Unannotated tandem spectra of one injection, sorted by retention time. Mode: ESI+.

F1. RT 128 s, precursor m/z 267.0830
70.980:8 98.984:100 113.941:9 149.023:9 174.900:17 177.207:8 192.911:11 195.101:11 220.905:10 248.900:10

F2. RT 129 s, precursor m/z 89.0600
56.965:27 61.029:20 72.045:100 72.081:25 89.060:14

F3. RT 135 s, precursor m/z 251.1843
59.050:23 98.984:5 101.059:5 120.057:13 149.023:100 214.917:9 232.926:8

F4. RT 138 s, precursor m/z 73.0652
51.843:6 52.289:6 55.055:42 56.050:17 56.965:12 73.065:100

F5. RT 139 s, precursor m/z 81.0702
56.965:8 76.880:5 79.055:55 81.070:100

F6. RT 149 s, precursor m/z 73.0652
51.499:10 53.039:8 55.055:21 56.050:11 57.311:7 58.642:8 73.065:100

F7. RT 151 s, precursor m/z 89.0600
56.965:19 61.029:33 72.045:100 72.081:18 89.060:5

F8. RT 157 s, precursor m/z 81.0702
53.039:6 54.953:4 79.055:64 81.070:100

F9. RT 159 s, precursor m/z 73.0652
53.641:7 55.055:54 56.050:15 56.965:12 73.065:100

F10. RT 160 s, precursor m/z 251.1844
59.050:25 98.984:8 101.060:5 120.057:18 149.023:100 150.027:5 177.054:5 232.928:4

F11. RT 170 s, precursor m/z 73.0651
55.055:20 73.065:100

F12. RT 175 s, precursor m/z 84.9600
55.038:5 56.965:100 67.017:8 67.054:24 84.960:18

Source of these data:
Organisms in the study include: Bacteria, Fungi
Acquired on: Q Exactive Plus
Preparation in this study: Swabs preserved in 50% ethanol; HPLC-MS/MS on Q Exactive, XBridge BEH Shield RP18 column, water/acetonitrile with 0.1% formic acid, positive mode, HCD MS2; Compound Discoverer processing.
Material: building material coupon swab
Setting: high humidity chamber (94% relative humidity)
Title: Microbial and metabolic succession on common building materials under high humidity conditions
